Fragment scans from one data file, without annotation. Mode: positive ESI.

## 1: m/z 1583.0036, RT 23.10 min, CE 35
520.340 / 7
544.340 / 5
623.439 / 2
1039.673 / 47
1040.676 / 25
1062.658 / 2
1063.672 / 100
1064.675 / 55

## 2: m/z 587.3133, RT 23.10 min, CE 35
240.099 / 5
367.194 / 5
385.274 / 9
395.180 / 4
503.187 / 9
547.213 / 8
548.772 / 4
550.261 / 11
550.329 / 57
555.239 / 2
557.776 / 100
568.339 / 5
569.388 / 3

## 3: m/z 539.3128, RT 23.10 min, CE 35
184.073 / 3
240.099 / 7
337.273 / 9
371.180 / 5
473.197 / 3
499.213 / 7
500.771 / 8
501.273 / 4
502.264 / 11
502.329 / 60
503.332 / 15
509.776 / 100
510.278 / 48
510.779 / 9
520.339 / 5

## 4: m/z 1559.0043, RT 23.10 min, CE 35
520.340 / 7
623.439 / 2
1039.672 / 100
1040.675 / 32

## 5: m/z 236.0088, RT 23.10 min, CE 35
104.071 / 21
171.120 / 3
179.106 / 11
193.930 / 4
194.938 / 3
195.930 / 1
208.014 / 1
211.941 / 1
213.922 / 3
213.941 / 1
213.956 / 2
214.004 / 2
217.122 / 2
217.998 / 29
219.195 / 2
236.009 / 100

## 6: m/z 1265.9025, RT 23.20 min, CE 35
490.329 / 6
508.340 / 28
509.343 / 4
522.356 / 3
758.570 / 100
759.572 / 25
772.585 / 5
861.669 / 15
862.673 / 5

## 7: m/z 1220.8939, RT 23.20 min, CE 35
502.329 / 12
520.340 / 45
521.343 / 6
534.356 / 4
683.549 / 5
701.559 / 100
702.563 / 29
703.406 / 31
704.409 / 6
804.659 / 13
805.662 / 5
977.958 / 2
989.978 / 3
1089.971 / 7

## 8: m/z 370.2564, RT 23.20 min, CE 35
133.085 / 3
147.116 / 2
161.132 / 3
177.111 / 3
180.957 / 3
184.073 / 8
227.127 / 9
240.030 / 5
243.210 / 4
258.041 / 2
259.241 / 2
262.252 / 5
287.273 / 2
335.219 / 2
340.719 / 5
352.231 / 2
353.247 / 2
353.267 / 4
355.070 / 3
355.251 / 6
355.753 / 2
361.251 / 100
361.753 / 41
362.254 / 6
370.256 / 3

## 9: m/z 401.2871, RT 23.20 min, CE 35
184.072 / 1
383.256 / 1
383.294 / 1
383.331 / 1
401.287 / 100

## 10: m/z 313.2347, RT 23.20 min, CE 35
95.085 / 13
97.101 / 3
104.106 / 11
109.101 / 16
123.116 / 8
137.132 / 3
184.074 / 21
185.096 / 4
201.074 / 10
226.066 / 28
239.238 / 12
240.101 / 12
241.105 / 4
257.248 / 18
267.176 / 3
267.213 / 3
272.097 / 7
277.218 / 12
283.177 / 9
290.105 / 100
291.109 / 8
295.171 / 9
295.207 / 9
295.228 / 33
295.245 / 7
304.139 / 13
313.237 / 19

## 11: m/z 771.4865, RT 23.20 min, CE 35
271.151 / 1
287.146 / 1
331.172 / 1
419.225 / 1
479.246 / 1
507.277 / 2
523.273 / 1
551.304 / 1
629.541 / 1
645.346 / 1
685.377 / 9
699.392 / 1
771.486 / 100

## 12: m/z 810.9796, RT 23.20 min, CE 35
291.232 / 3
502.329 / 18
503.333 / 5
509.776 / 4
520.340 / 11
521.344 / 4
521.776 / 9
522.279 / 4
526.329 / 11
527.331 / 3
534.356 / 5
539.313 / 50
539.815 / 26
540.315 / 7
544.340 / 4
551.313 / 100
551.815 / 58
552.316 / 14
558.286 / 4
558.356 / 2
582.286 / 3
605.547 / 3
626.520 / 3
627.528 / 26
628.534 / 6
750.512 / 3
751.516 / 5
751.522 / 12
752.529 / 7
793.530 / 10
794.535 / 10

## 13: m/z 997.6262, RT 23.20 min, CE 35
478.329 / 80
479.332 / 8
492.345 / 2
502.329 / 13
503.332 / 2
520.340 / 100
521.343 / 13
534.354 / 3
581.428 / 5
623.439 / 7
938.584 / 5

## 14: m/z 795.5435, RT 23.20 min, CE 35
654.554 / 1
735.536 / 1
737.508 / 1
795.544 / 100

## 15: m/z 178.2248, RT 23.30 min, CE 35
81.070 / 3
89.060 / 3
93.070 / 2
95.085 / 5
105.070 / 3
107.085 / 5
109.064 / 3
109.101 / 3
109.969 / 3
119.085 / 7
121.101 / 9
123.080 / 4
132.081 / 2
133.101 / 6
135.080 / 3
135.117 / 5
136.076 / 3
136.931 / 10
137.096 / 6
137.923 / 2
137.964 / 63
137.984 / 3
150.091 / 5
151.075 / 3
151.086 / 4
151.123 / 3
154.942 / 10
155.000 / 12
155.975 / 100
159.117 / 3
160.076 / 3
161.071 / 2
161.096 / 8
161.132 / 12
172.952 / 5

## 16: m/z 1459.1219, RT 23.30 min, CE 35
683.549 / 2
701.559 / 52
702.563 / 13
715.574 / 2
758.570 / 100
759.573 / 22
772.585 / 8
773.591 / 2
941.636 / 78
942.639 / 29

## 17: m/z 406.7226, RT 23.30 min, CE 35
155.010 / 3
184.073 / 5
222.991 / 4
240.099 / 20
268.148 / 9
277.154 / 8
277.216 / 14
288.160 / 6
295.227 / 4
297.166 / 2
335.116 / 7
350.660 / 100
351.162 / 30
351.663 / 5
353.127 / 12
371.174 / 6
371.675 / 2
388.321 / 3
389.268 / 4

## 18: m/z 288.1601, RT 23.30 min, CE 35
104.107 / 11
121.101 / 5
133.101 / 5
135.117 / 5
145.101 / 5
147.117 / 5
159.117 / 5
161.133 / 6
173.132 / 7
175.148 / 6
184.073 / 32
187.148 / 5
189.164 / 5
202.058 / 8
203.070 / 6
203.179 / 4
220.934 / 100
240.099 / 34
242.128 / 20
243.120 / 4
248.058 / 5
258.095 / 7
265.903 / 5
265.964 / 6
266.069 / 5
268.149 / 36
269.190 / 20
269.226 / 17
270.194 / 4
270.230 / 4
271.169 / 6
271.206 / 11
271.242 / 5
277.154 / 14
279.129 / 13
288.160 / 22

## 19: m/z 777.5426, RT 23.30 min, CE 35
362.173 / 4
419.254 / 4
443.254 / 4
478.261 / 3
478.328 / 100
479.331 / 23
480.334 / 2
490.293 / 7
490.796 / 4
502.259 / 6
502.328 / 99
503.331 / 23
509.301 / 6
509.803 / 3
521.301 / 13
521.803 / 6
575.502 / 32
576.505 / 11
591.358 / 2
595.469 / 17
637.422 / 19
637.923 / 15
638.424 / 3
649.422 / 88
649.923 / 65
650.425 / 21
652.599 / 24
653.601 / 22
664.268 / 6
718.514 / 11
719.460 / 32
735.427 / 6
737.442 / 3

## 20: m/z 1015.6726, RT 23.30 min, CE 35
313.272 / 3
314.275 / 2
459.247 / 33
460.250 / 31
461.253 / 9
478.328 / 4
496.338 / 32
497.342 / 2
502.328 / 8
510.354 / 3
511.358 / 2
518.321 / 85
519.324 / 100
520.333 / 64
521.340 / 4
534.354 / 3
599.438 / 6

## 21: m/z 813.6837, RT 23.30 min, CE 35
475.212 / 4
478.260 / 18
479.263 / 20
534.286 / 41
535.290 / 71
536.295 / 3
552.298 / 3
612.606 / 4
613.479 / 2
628.533 / 4
629.539 / 7
689.511 / 11
724.360 / 5
736.601 / 8
753.530 / 9
754.366 / 4
754.532 / 8
755.495 / 6
778.537 / 6
780.552 / 7
794.604 / 34
795.538 / 6
795.606 / 62
795.674 / 100
796.543 / 46
796.610 / 8
796.682 / 29
797.550 / 3

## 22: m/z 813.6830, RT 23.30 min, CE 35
502.328 / 3
550.258 / 3
627.534 / 5
628.535 / 9
629.538 / 23
630.486 / 4
630.542 / 11
689.510 / 5
689.583 / 6
736.599 / 3
752.528 / 10
753.531 / 61
753.588 / 4
754.477 / 3
754.543 / 32
755.490 / 14
767.500 / 2
795.673 / 100
796.674 / 20

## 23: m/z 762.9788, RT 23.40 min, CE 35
313.274 / 2
478.330 / 2
485.778 / 2
515.313 / 32
515.815 / 12
621.487 / 4
637.480 / 8
638.484 / 100
639.493 / 58

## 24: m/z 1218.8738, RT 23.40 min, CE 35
459.248 / 6
518.322 / 21
519.325 / 3
540.475 / 32
541.479 / 4
664.468 / 45
665.471 / 8
723.542 / 100
724.544 / 24

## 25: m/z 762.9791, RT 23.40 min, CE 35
478.328 / 15
485.776 / 7
496.339 / 5
510.355 / 5
515.312 / 100
515.814 / 44
516.315 / 5

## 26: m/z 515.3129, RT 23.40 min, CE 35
240.099 / 23
313.273 / 17
314.277 / 3
359.180 / 9
359.681 / 2
449.197 / 2
475.213 / 4
476.771 / 15
477.273 / 6
478.263 / 7
478.329 / 35
479.332 / 8
485.776 / 100
486.278 / 45
486.779 / 8

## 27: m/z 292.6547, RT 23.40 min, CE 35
104.107 / 23
112.991 / 3
158.039 / 2
169.045 / 5
184.073 / 29
240.099 / 100
241.103 / 7
256.138 / 6
275.200 / 5
276.150 / 3
284.151 / 18

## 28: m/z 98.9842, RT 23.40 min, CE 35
55.054 / 1
56.965 / 3
70.065 / 10
71.049 / 8
81.033 / 2
81.070 / 2
98.984 / 100

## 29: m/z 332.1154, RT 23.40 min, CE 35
196.974 / 2
219.990 / 100
220.994 / 6
238.001 / 17
261.017 / 5
291.089 / 4
332.115 / 4

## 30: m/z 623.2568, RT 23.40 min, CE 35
232.980 / 2
323.123 / 51
324.126 / 5
363.116 / 100
364.119 / 8
443.253 / 4
475.241 / 6

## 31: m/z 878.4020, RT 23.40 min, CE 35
241.107 / 73
242.111 / 8
259.117 / 9
327.144 / 68
328.147 / 7
345.154 / 71
346.158 / 7
413.180 / 35
414.185 / 5
431.191 / 100
432.194 / 13
499.217 / 31
500.222 / 6
517.228 / 91
518.230 / 14
585.254 / 26
586.257 / 6
603.265 / 46
604.268 / 9
671.291 / 14
689.302 / 22
690.307 / 4
695.417 / 3
757.328 / 3
775.337 / 10
809.585 / 4
819.480 / 10
820.548 / 24
861.371 / 2
861.378 / 3

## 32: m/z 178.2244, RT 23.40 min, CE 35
81.070 / 11
93.070 / 8
95.086 / 12
105.070 / 6
107.085 / 8
109.065 / 6
109.101 / 7
117.070 / 5
119.086 / 17
121.101 / 15
132.081 / 7
133.065 / 7
133.101 / 14
135.092 / 7
135.117 / 11
136.076 / 8
137.107 / 7
137.923 / 9
137.964 / 37
137.985 / 100
149.107 / 13
150.091 / 13
150.102 / 5
151.087 / 9
151.123 / 6
155.000 / 18
155.933 / 5
155.975 / 60
155.995 / 17
159.117 / 5
160.076 / 6
161.071 / 6
161.096 / 29
161.107 / 11
161.132 / 23
165.991 / 5

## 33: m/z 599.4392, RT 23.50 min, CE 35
178.229 / 4
313.274 / 13
415.253 / 11
496.339 / 6
497.344 / 6
510.355 / 24
516.308 / 100
540.366 / 12
546.317 / 10
553.263 / 16
554.255 / 17
564.329 / 40
582.340 / 47

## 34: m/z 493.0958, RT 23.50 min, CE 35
171.063 / 3
181.026 / 4
184.073 / 19
209.117 / 2
236.237 / 77
237.241 / 13
240.099 / 7
243.120 / 5
254.248 / 9
254.956 / 13
256.263 / 4
264.268 / 60
265.272 / 11
280.263 / 5
282.279 / 5
351.289 / 6
381.188 / 20
387.138 / 3
421.219 / 5
433.267 / 7
433.331 / 9
434.162 / 12
434.334 / 4
435.160 / 24
437.161 / 3
449.197 / 9
452.173 / 3
462.467 / 12
463.470 / 4
463.764 / 8
472.768 / 6
474.297 / 19
474.466 / 100
475.302 / 6
475.471 / 37
478.328 / 6

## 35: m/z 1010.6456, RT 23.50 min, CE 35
478.328 / 11
485.775 / 3
496.338 / 6
510.354 / 33
511.358 / 7
515.312 / 33
515.814 / 13
762.979 / 100
763.480 / 76
763.981 / 18
926.519 / 42
927.522 / 13
970.545 / 3

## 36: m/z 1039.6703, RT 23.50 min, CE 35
339.289 / 2
459.248 / 30
460.251 / 3
485.263 / 33
486.267 / 3
510.354 / 3
518.321 / 82
519.325 / 11
536.371 / 2
544.337 / 100
545.340 / 15
625.453 / 3

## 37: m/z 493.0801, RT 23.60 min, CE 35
181.025 / 3
184.073 / 7
236.237 / 4
240.100 / 6
280.263 / 6
474.297 / 3
474.467 / 100
475.470 / 32

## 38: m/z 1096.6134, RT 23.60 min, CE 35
360.977 / 3
378.988 / 19
390.988 / 5
417.003 / 3
435.014 / 5
504.345 / 10
563.267 / 26
564.270 / 2
576.273 / 3
640.186 / 3
643.234 / 4
655.233 / 3
679.374 / 4
682.256 / 5
699.259 / 100
700.262 / 14
758.333 / 7
759.339 / 3
857.523 / 10
872.546 / 3
964.513 / 11
965.516 / 3
993.516 / 21
994.518 / 5
1023.586 / 9
1024.589 / 3
1037.541 / 4

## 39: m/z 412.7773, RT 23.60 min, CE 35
319.194 / 100
320.198 / 19
337.205 / 89
338.208 / 16
341.236 / 2
360.221 / 14
361.224 / 3
395.294 / 3

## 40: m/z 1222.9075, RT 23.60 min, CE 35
504.345 / 7
522.355 / 39
523.359 / 5
536.372 / 3
683.549 / 4
701.559 / 100
702.562 / 26
705.422 / 35
706.424 / 7
804.659 / 3
1089.971 / 3
